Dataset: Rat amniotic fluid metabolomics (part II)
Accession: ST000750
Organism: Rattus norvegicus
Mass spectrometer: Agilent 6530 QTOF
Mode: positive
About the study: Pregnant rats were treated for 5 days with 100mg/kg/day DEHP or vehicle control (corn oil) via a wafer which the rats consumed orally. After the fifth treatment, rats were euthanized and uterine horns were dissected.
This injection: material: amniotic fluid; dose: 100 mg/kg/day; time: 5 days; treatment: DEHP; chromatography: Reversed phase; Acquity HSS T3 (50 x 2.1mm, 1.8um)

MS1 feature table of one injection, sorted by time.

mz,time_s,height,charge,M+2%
355.366,1376,2.0e3,-,-
653.482,1376,2.4e3,-,-
166.099,1376,2.2e3,-,-
351.261,1377,3.9e3,-,-
410.241,1377,3.5e3,-,-
359.266,1377,2.9e3,2,-
392.193,1377,2.4e3,-,-
592.488,1377,2.3e3,-,-
413.244,1377,2.0e3,-,-
411.236,1377,5.4e3,-,-
465.369,1377,4.3e3,1,-
393.222,1377,2.9e3,-,-
310.215,1377,2.9e3,-,-
412.240,1377,2.7e3,-,-
296.208,1377,2.3e3,-,-
355.235,1377,2.0e3,-,-
511.362,1377,2.0e3,-,-
421.314,1378,2.9e3,-,-
323.234,1378,2.4e3,-,-
565.419,1378,1.9e3,-,-
146.063,1378,1.7e3,-,-
127.969,1378,6.4e3,-,-
267.268,1378,5.4e3,-,-
157.083,1378,2.2e3,-,-
497.389,1378,1.7e3,-,-
305.018,1379,2.4e3,-,-
923.724,1379,1.7e3,1,-
133.973,1379,1.7e3,-,-
379.286,1379,7.0e3,-,-
175.622,1379,4.3e3,2,-
203.052,1379,2.4e3,-,-
214.985,1379,2.4e3,-,-
178.950,1379,2.1e3,-,-
267.163,1379,1.8e3,-,-
425.252,1379,1.7e3,-,-
144.977,1380,5.3e3,-,-
441.333,1380,3.0e3,-,-
175.977,1380,1.8e3,-,-
267.168,1380,1.7e3,-,-
167.626,1380,1.6e3,-,-
606.396,1380,3.8e3,2,-
628.411,1380,3.3e3,2,-
155.127,1380,2.2e3,-,-
188.140,1380,1.9e3,-,-
562.370,1381,6.4e3,2,-
360.321,1381,5.3e3,-,-
584.382,1381,5.0e3,2,-
187.641,1381,3.6e3,-,-
146.958,1381,3.6e3,-,-
593.358,1381,2.8e3,-,-
366.258,1381,2.7e3,-,-
174.118,1381,2.5e3,-,-
195.136,1381,1.8e3,-,-
540.357,1381,7.3e3,2,-
347.229,1381,6.6e3,-,-
518.344,1381,6.3e3,2,-
551.366,1381,3.6e3,1,-
154.104,1381,3.1e3,-,-
571.347,1381,2.5e3,-,-
221.146,1381,2.0e3,-,-
190.977,1381,1.7e3,-,-
519.355,1381,1.7e3,-,-
549.828,1381,1.7e3,-,-
496.332,1382,6.9e3,2,-
127.981,1382,5.9e3,-,-
174.625,1382,4.2e3,-,-
527.319,1382,2.8e3,2,-
161.971,1382,2.5e3,-,-
505.303,1382,2.4e3,-,-
334.303,1382,1.8e3,-,-
347.289,1382,6.7e3,-,-
474.319,1382,5.5e3,2,-
439.319,1382,4.8e3,-,-
452.305,1382,4.6e3,2,-
711.551,1382,2.2e3,1,-
507.353,1382,2.0e3,-,-
308.193,1382,1.8e3,-,-
430.292,1383,2.2e3,-,-
267.166,1383,1.8e3,-,-
395.304,1383,3.1e3,-,-
457.326,1383,2.3e3,1,-
749.539,1383,2.1e3,-,-
363.288,1383,1.9e3,-,-
408.287,1383,1.8e3,-,-
793.564,1383,1.7e3,-,-
463.356,1384,4.1e3,-,-
705.511,1384,2.2e3,1,-
346.309,1384,2.2e3,-,-
335.254,1384,2.1e3,-,-
383.246,1384,1.9e3,-,-
171.100,1384,1.7e3,-,-
381.228,1384,7.4e3,-,-
397.238,1384,7.2e3,-,-
493.210,1384,4.0e3,1,56
199.125,1384,3.3e3,-,-
661.486,1384,2.5e3,-,-
386.248,1384,2.3e3,-,-
803.544,1385,6.2e3,1,-
256.145,1385,4.4e3,-,-
220.647,1385,4.3e3,-,-
74.097,1385,4.0e3,-,-
529.407,1385,3.8e3,-,-
429.244,1385,3.6e3,-,-
71.086,1385,3.5e3,-,-
235.633,1385,3.5e3,-,-
573.437,1385,3.0e3,1,-
358.138,1385,2.1e3,-,-
149.020,1385,2.0e3,-,-
485.377,1385,4.0e3,-,-
441.352,1385,3.1e3,-,-
97.971,1385,2.6e3,-,-
117.959,1385,2.3e3,-,-
157.084,1385,1.7e3,-,-
100.961,1386,2.7e3,-,-
473.345,1386,2.2e3,-,-
255.943,1386,2.0e3,-,-
272.935,1386,1.7e3,-,-
182.977,1386,5.2e3,-,-
100.964,1386,2.4e3,-,-
214.982,1386,2.4e3,-,-
221.149,1386,2.2e3,-,-
429.316,1386,2.1e3,-,-
371.310,1386,2.1e3,-,-
235.166,1386,1.7e3,-,-
287.238,1387,7.1e3,-,-
180.116,1387,4.6e3,-,-
181.110,1387,3.4e3,-,-
231.091,1387,2.8e3,-,-
211.935,1387,2.3e3,-,-
191.022,1387,2.3e3,-,-
229.945,1387,2.3e3,-,-
244.090,1387,2.0e3,-,-
517.371,1387,1.7e3,-,-
185.110,1387,5.9e3,-,-
369.351,1387,5.0e3,1,-
269.226,1387,2.6e3,-,-
133.968,1387,1.9e3,-,-
211.932,1388,1.9e3,-,-
524.457,1388,1.9e3,-,-
253.149,1388,1.7e3,-,-
469.362,1388,2.4e3,-,-
161.973,1388,1.8e3,-,-
304.937,1388,1.6e3,-,-
187.624,1389,7.0e3,-,-
295.262,1389,6.9e3,-,-
373.242,1389,3.0e3,-,-
162.117,1390,3.8e3,-,-
211.607,1390,3.8e3,-,-
170.991,1390,1.7e3,-,-
334.308,1390,7.6e3,-,-
647.453,1390,6.4e3,1,53
391.215,1390,5.9e3,-,-
444.255,1390,4.5e3,1,-
465.372,1390,4.3e3,-,-
380.226,1390,4.1e3,-,-
327.221,1390,3.3e3,-,-
368.246,1390,3.1e3,-,-
343.742,1390,2.6e3,2,-
681.427,1390,2.6e3,-,-
935.728,1390,2.4e3,-,-
357.151,1390,2.4e3,-,-
307.258,1390,2.3e3,-,-
501.382,1390,2.1e3,-,-
673.486,1390,1.8e3,-,-
343.200,1390,1.7e3,-,-
427.252,1391,8.4e3,1,-
383.236,1391,7.5e3,-,-
691.457,1391,6.8e3,1,-
312.327,1391,5.6e3,-,-
434.211,1391,5.5e3,-,-
355.252,1391,4.6e3,1,-
439.283,1391,4.0e3,-,-
390.334,1391,3.7e3,-,-
380.296,1391,3.1e3,-,-
931.729,1391,3.1e3,-,-
635.498,1391,2.8e3,-,-
440.184,1391,2.5e3,-,-
682.513,1391,2.3e3,-,-
454.337,1391,2.2e3,-,-
411.243,1391,2.2e3,-,-
448.278,1391,2.1e3,-,-
567.423,1391,2.1e3,-,-
398.248,1391,2.1e3,-,-
386.222,1391,2.0e3,-,-
693.497,1391,1.8e3,-,-
953.717,1391,1.8e3,-,-
854.733,1391,1.7e3,-,-
453.184,1391,4.1e3,-,-
127.956,1392,8.4e3,-,-
203.143,1392,6.8e3,2,-
127.980,1392,5.5e3,-,-
463.323,1392,4.1e3,1,-
224.606,1392,2.8e3,-,-
711.543,1392,2.1e3,-,-
909.774,1392,1.7e3,-,-
225.120,1392,1.6e3,-,-
605.239,1393,4.3e3,1,-
678.532,1393,7.0e3,1,57
607.252,1393,5.4e3,1,-
603.224,1393,4.0e3,1,-
